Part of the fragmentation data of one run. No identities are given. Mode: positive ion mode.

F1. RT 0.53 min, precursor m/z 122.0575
99.0004 = 3
104.0585 = 4
122.0578 = 100

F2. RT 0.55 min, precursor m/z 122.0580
88.0269 = 6
99.9480 = 5
122.0572 = 100

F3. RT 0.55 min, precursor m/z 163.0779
77.0371 = 9
105.0340 = 53
106.0363 = 6
117.0558 = 6
120.0771 = 6
122.0584 = 8
127.1112 = 9
139.9832 = 6
163.0744 = 100

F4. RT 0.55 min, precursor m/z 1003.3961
85.0301 = 6
97.0290 = 6
117.0578 = 13
127.0335 = 5
143.0691 = 68
144.0726 = 7
145.0521 = 19
185.0810 = 8
203.0670 = 9
203.0925 = 79
204.0919 = 7
205.0999 = 11
221.1004 = 100
222.1057 = 18
279.1338 = 16
299.1728 = 9
319.0687 = 6
321.0422 = 7
322.1760 = 6
325.1026 = 7
383.1552 = 70
384.1565 = 7
441.1984 = 36
442.1986 = 15
462.2018 = 5
482.2050 = 5
545.2027 = 14
585.1543 = 5
603.2512 = 16
639.0948 = 7
643.2438 = 6
648.3658 = 9
729.1559 = 5
768.3494 = 6
927.3640 = 8
957.1892 = 5

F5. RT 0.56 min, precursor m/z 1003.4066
97.0303 = 11
113.0610 = 15
117.0539 = 5
127.0411 = 4
127.0713 = 4
143.0686 = 100
144.0733 = 5
145.0500 = 6
155.0653 = 8
173.0800 = 13
185.0770 = 26
189.1289 = 5
203.0929 = 90
204.0952 = 19
221.0393 = 4
221.1049 = 99
276.1459 = 4
279.1408 = 34
325.1174 = 4
383.1546 = 71
384.1575 = 11
385.1543 = 4
441.1259 = 8
441.2036 = 15
442.1965 = 10
545.2073 = 5
567.1271 = 5
575.1203 = 5
598.4301 = 5
603.2451 = 14
604.2448 = 6
640.2318 = 4
759.0044 = 4
784.6254 = 5
985.3849 = 4
988.6417 = 5

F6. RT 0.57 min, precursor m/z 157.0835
84.0749 = 8
93.0677 = 7
97.0289 = 5
100.0769 = 4
114.9685 = 9
116.0740 = 6
124.0302 = 6
124.9904 = 6
128.1215 = 6
135.0680 = 10
138.0547 = 7
139.0760 = 11
157.0850 = 100

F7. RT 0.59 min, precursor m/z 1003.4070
85.0265 = 7
97.0285 = 19
113.0577 = 12
117.0580 = 7
141.0582 = 4
143.0693 = 64
145.0503 = 8
155.0694 = 3
163.0594 = 4
185.0777 = 19
186.0852 = 5
203.0910 = 56
204.1007 = 7
218.0647 = 3
221.1022 = 100
222.1046 = 3
261.0426 = 4
279.1444 = 9
280.1449 = 5
325.1243 = 7
383.1544 = 53
384.1654 = 7
399.1063 = 3
438.0795 = 4
441.1964 = 25
441.9035 = 3
442.1918 = 4
443.1978 = 3
447.5206 = 3
545.1407 = 4
545.2032 = 8
546.2170 = 4
603.2610 = 7
765.7556 = 3
810.2469 = 3
881.2212 = 3

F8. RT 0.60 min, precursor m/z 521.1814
85.0274 = 5
91.0378 = 5
118.0315 = 6
124.0092 = 5
127.0829 = 7
157.0200 = 6
189.0410 = 5
190.0313 = 5
201.0861 = 5
203.0929 = 6
203.1407 = 6
207.0827 = 7
227.0917 = 5
240.0792 = 7
241.0929 = 5
255.0792 = 5
301.0878 = 7
307.0529 = 5
310.1932 = 6
315.1362 = 6
319.0713 = 8
321.0824 = 9
321.1036 = 9
327.0309 = 6
330.0994 = 8
337.1051 = 8
365.1219 = 6
384.9266 = 5
411.1247 = 6
412.0827 = 5
420.1031 = 5
436.1337 = 6
439.7168 = 6
479.1340 = 5
519.1970 = 5
521.1829 = 100

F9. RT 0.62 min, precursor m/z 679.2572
87.0351 = 3
128.0680 = 2
143.0516 = 3
144.9466 = 3
182.7909 = 3
186.0745 = 2
229.0720 = 3
229.0948 = 2
248.1347 = 3
252.9865 = 2
264.0752 = 2
276.1387 = 2
279.1454 = 2
283.1597 = 2
319.0381 = 2
330.9892 = 3
336.9484 = 2
337.1039 = 46
338.1126 = 12
339.1178 = 4
344.1462 = 2
346.1309 = 2
349.1607 = 2
365.0823 = 8
365.1352 = 100
366.1033 = 2
366.1438 = 14
450.0153 = 2
521.1951 = 3
521.6832 = 2
544.1000 = 3
552.4443 = 2
569.1445 = 2
599.0222 = 3
652.9147 = 2
677.2729 = 2

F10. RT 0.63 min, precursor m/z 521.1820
114.0675 = 13
131.0197 = 9
140.9878 = 10
145.0432 = 11
163.0861 = 11
171.1492 = 7
175.0248 = 14
179.0471 = 7
182.9998 = 8
187.0973 = 7
195.0617 = 7
215.0354 = 10
220.0586 = 17
225.1434 = 9
230.0648 = 7
240.0804 = 30
249.0562 = 9
259.0496 = 7
265.1033 = 13
301.0930 = 15
319.0722 = 10
330.1078 = 19
337.1035 = 19
380.1217 = 8
402.0621 = 9
406.0016 = 10
409.2017 = 14
433.6552 = 8
440.1670 = 10
455.1327 = 8
482.7476 = 7
507.5104 = 7
515.2482 = 14
519.1816 = 9
519.2198 = 15
521.1776 = 100

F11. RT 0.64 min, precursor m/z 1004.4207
81.0309 = 6
97.0281 = 19
127.0377 = 8
127.0800 = 4
139.0564 = 4
143.0703 = 91
144.0757 = 11
155.0682 = 4
163.0619 = 5
185.0825 = 18
203.0907 = 35
204.0985 = 13
221.1008 = 100
222.1082 = 15
245.0735 = 5
279.1432 = 14
325.1184 = 4
383.1560 = 54
384.1562 = 7
385.1578 = 6
438.1527 = 5
441.1942 = 18
442.2455 = 4
463.8435 = 4
521.1833 = 4
545.2085 = 12
563.2267 = 4
603.2442 = 13
669.5151 = 4
680.4503 = 4
737.8878 = 4
750.1581 = 5
784.2549 = 4
824.3793 = 5
873.7415 = 4
962.2763 = 4

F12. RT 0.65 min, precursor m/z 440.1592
85.0268 = 15
130.0888 = 9
142.9972 = 10
149.0666 = 8
155.0702 = 11
161.0836 = 8
175.0208 = 9
186.0600 = 9
190.0486 = 11
190.9967 = 11
191.0196 = 8
228.0616 = 9
234.0849 = 12
240.0745 = 9
243.1131 = 10
247.0734 = 9
250.1081 = 11
262.0725 = 8
279.0920 = 10
280.1255 = 9
297.1447 = 9
307.1187 = 9
315.0215 = 9
335.1047 = 8
337.1089 = 25
338.1071 = 10
347.2127 = 11
349.1257 = 8
352.1096 = 11
364.1349 = 9
381.9346 = 15
395.1225 = 9
422.7759 = 10
438.1265 = 10
438.2681 = 9
440.1555 = 100

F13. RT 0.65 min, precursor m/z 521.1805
97.0279 = 11
132.1087 = 9
134.0974 = 11
181.0116 = 8
190.0491 = 10
217.0815 = 9
218.1329 = 9
220.0577 = 9
229.0733 = 14
232.1687 = 9
257.0356 = 9
259.0331 = 8
260.0399 = 8
277.0488 = 8
277.0923 = 16
279.0807 = 10
321.1015 = 20
322.0969 = 16
330.1083 = 19
337.0783 = 8
349.1487 = 8
373.0907 = 11
391.0407 = 7
398.0868 = 11
406.1303 = 7
408.1966 = 9
411.1385 = 8
413.0882 = 9
431.6612 = 9
432.1808 = 7
440.1576 = 27
463.1962 = 7
515.5955 = 11
518.2174 = 8
519.1876 = 9
521.1830 = 100

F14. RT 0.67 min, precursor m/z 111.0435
83.9977 = 8
87.0049 = 29
108.0367 = 13
111.0438 = 100

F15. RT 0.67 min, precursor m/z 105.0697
79.0509 = 5
83.0765 = 6
84.0811 = 4
105.0702 = 100

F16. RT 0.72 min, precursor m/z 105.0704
77.0396 = 4
79.0561 = 10
82.9892 = 4
86.0950 = 3
95.0492 = 5
103.0524 = 4
105.0710 = 100

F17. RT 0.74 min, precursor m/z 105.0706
95.0484 = 21
103.0572 = 15
105.0700 = 100

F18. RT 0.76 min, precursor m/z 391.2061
105.0717 = 10
111.0423 = 8
114.0656 = 11
133.0640 = 10
156.0780 = 11
173.0785 = 9
179.1173 = 21
180.0555 = 8
180.0855 = 9
203.0812 = 10
204.1789 = 8
206.0792 = 8
209.0520 = 12
214.1097 = 52
215.0956 = 9
229.1169 = 9
229.1535 = 23
230.1216 = 9
232.1224 = 10
235.0648 = 12
249.1191 = 9
258.9248 = 17
281.0022 = 9
281.1440 = 11
285.0111 = 11
288.1048 = 8
311.1706 = 8
352.1990 = 16
355.1885 = 100
356.1867 = 22
357.1635 = 10
368.8715 = 8
373.1981 = 39
374.2100 = 20
389.2045 = 10
391.2014 = 53

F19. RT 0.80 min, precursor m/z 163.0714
105.0334 = 83
113.0577 = 6
122.0574 = 10
130.1394 = 14
145.0898 = 9
147.0688 = 9
148.0156 = 6
153.0490 = 10
163.0747 = 100

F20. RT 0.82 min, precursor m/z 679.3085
97.0260 = 5
143.0731 = 12
145.0407 = 3
155.0677 = 3
159.0702 = 3
163.0377 = 3
167.0742 = 4
185.0804 = 10
203.0907 = 8
221.1036 = 5
237.0286 = 3
279.1477 = 11
305.9884 = 3
328.0245 = 4
337.0459 = 3
337.1036 = 46
338.1066 = 11
348.0796 = 3
364.2614 = 3
365.0971 = 12
365.1358 = 100
366.1430 = 18
367.1462 = 5
383.1571 = 5
388.6524 = 4
440.1634 = 6
447.0060 = 4
478.2494 = 3
485.0743 = 5
489.2610 = 3
510.5916 = 3
519.6575 = 3
532.6371 = 5
533.0482 = 3
558.2000 = 3
575.8817 = 4

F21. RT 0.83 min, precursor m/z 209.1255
105.0316 = 8
124.1133 = 11
125.0618 = 6
128.0673 = 6
134.1055 = 10
136.0803 = 11
138.0925 = 10
143.0144 = 6
145.1024 = 9
149.0599 = 37
150.0682 = 8
151.0902 = 6
162.0901 = 6
164.1067 = 9
167.0508 = 6
167.0719 = 6
174.0585 = 11
186.9643 = 5
190.1196 = 7
194.1176 = 6
196.0952 = 6
209.1247 = 100

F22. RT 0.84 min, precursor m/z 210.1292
84.0843 = 21
97.9904 = 18
105.0347 = 37
109.0630 = 15
133.0965 = 20
149.0615 = 100
150.0592 = 36
157.0280 = 27
164.0957 = 18
166.0639 = 20
167.0627 = 18
168.0753 = 19
173.0484 = 20
181.0824 = 24
189.0393 = 27
200.1335 = 21

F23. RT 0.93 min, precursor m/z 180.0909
83.0461 = 2
91.0586 = 4
95.9686 = 4
105.0319 = 3
108.9975 = 3
118.0442 = 4
121.0273 = 2
124.0518 = 7
125.0952 = 2
127.0520 = 5
133.0300 = 2
141.0615 = 4
143.1059 = 11
144.0654 = 4
151.0732 = 3
153.0886 = 2
154.9525 = 3
155.0392 = 7
156.0316 = 4
157.0376 = 4
158.0630 = 4
159.0270 = 2
162.0798 = 7
165.1385 = 2
168.0721 = 4
171.0859 = 100
172.0874 = 4
173.0472 = 5
173.0860 = 4
180.0920 = 55

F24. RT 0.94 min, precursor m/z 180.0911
83.0505 = 2
85.0641 = 6
97.0985 = 4
106.0074 = 5
107.0245 = 4
117.0673 = 3
118.0476 = 4
119.0058 = 3
124.0488 = 3
125.0951 = 11
127.0031 = 3
133.0115 = 4
139.0745 = 3
142.0265 = 3
143.1078 = 11
144.0618 = 8
144.1100 = 3
145.0204 = 2
145.0725 = 9
147.0341 = 9
148.0599 = 4
157.9648 = 4
162.0780 = 14
165.0471 = 5
168.0956 = 4
171.0480 = 4
171.0871 = 100
171.2136 = 4
172.9021 = 5
173.0475 = 4
180.0918 = 65

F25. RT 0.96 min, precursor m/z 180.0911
83.0496 = 3
84.0515 = 2
97.1010 = 3
115.0760 = 2
118.0273 = 3
118.0476 = 4
123.0473 = 2
123.0707 = 2
124.0401 = 2
125.9740 = 3
126.1026 = 5
143.1084 = 16
144.0632 = 7
151.0760 = 4
153.0265 = 3
153.8371 = 4
162.0858 = 5
163.0706 = 2
170.0783 = 2
171.0251 = 2
171.0861 = 100
172.0920 = 2
177.0434 = 2
180.0926 = 88

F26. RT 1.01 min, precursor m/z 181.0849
83.0457 = 9
97.1023 = 5
113.9641 = 8
118.0479 = 6
123.0341 = 6
123.0698 = 6
124.0478 = 8
144.0625 = 20
147.1101 = 8
157.9863 = 8
159.9716 = 10
164.1084 = 9
170.0336 = 6
171.0567 = 6
171.0870 = 20
173.0507 = 7
181.0829 = 100

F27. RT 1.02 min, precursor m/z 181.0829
89.0187 = 6
97.0250 = 7
97.0633 = 7
97.9709 = 4
105.0329 = 6
119.0873 = 4
123.0469 = 8
123.0690 = 7
124.0559 = 10
124.1161 = 5
125.0980 = 4
139.0416 = 4
144.0610 = 6
145.0120 = 4
159.0338 = 5
159.9605 = 7
168.0654 = 6
172.0773 = 7
174.9457 = 5
177.9780 = 3
181.0816 = 100

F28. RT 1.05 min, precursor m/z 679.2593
113.0573 = 4
127.0383 = 4
136.9365 = 3
143.0719 = 8
144.0712 = 5
173.0879 = 4
185.0793 = 8
203.0914 = 15
204.0999 = 4
221.1026 = 6
279.1412 = 15
280.1262 = 3
292.0102 = 3
294.0271 = 2
331.1138 = 3
335.9094 = 3
337.0682 = 3
337.1067 = 49
338.1086 = 7
345.0438 = 3
358.0894 = 3
365.1368 = 100
365.3180 = 3
365.4137 = 3
366.1383 = 29
367.1422 = 4
383.1571 = 3
408.9099 = 3
440.0472 = 3
440.1176 = 2
440.1486 = 6
456.5366 = 3
478.5723 = 3
520.0720 = 3
542.4666 = 3
549.8429 = 2

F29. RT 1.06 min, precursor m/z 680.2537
86.0223 = 2
101.0551 = 2
113.0600 = 7
143.0689 = 11
149.0719 = 3
155.0785 = 4
185.0793 = 10
201.1144 = 3
203.0945 = 10
217.0381 = 2
221.0251 = 3
221.0985 = 11
240.0697 = 3
260.9906 = 3
279.1468 = 15
280.1462 = 2
317.9988 = 2
337.1060 = 33
338.1136 = 6
365.1356 = 100
365.2342 = 3
366.0971 = 2
366.1392 = 22
367.1452 = 3
383.1563 = 5
426.4345 = 2
509.1214 = 3
520.5789 = 2
552.9326 = 3
662.1888 = 2

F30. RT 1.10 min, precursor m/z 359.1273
86.0974 = 5
105.0322 = 25
116.0697 = 5
128.1070 = 5
146.9765 = 5
149.0607 = 7
163.0753 = 100
164.0782 = 8
170.0201 = 5
171.0107 = 4
174.0384 = 8
175.0274 = 5
185.0457 = 5
198.0689 = 4
202.0179 = 5
205.0851 = 6
217.0331 = 4
220.0623 = 4
225.0907 = 5
227.1747 = 4
237.0868 = 6
251.0635 = 5
274.0600 = 5
280.0820 = 4
281.9516 = 4
282.0848 = 6
289.1481 = 4
294.1047 = 5
308.2425 = 6
312.0941 = 8
317.0913 = 6
325.2432 = 5
329.1129 = 11
337.0834 = 4
357.1083 = 6
359.1288 = 20

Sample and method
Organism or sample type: Homo sapiens
Acquired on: maXis
Study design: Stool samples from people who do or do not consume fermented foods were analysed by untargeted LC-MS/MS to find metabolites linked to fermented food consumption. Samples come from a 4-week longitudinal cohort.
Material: feces
Study: Danone fermentation study
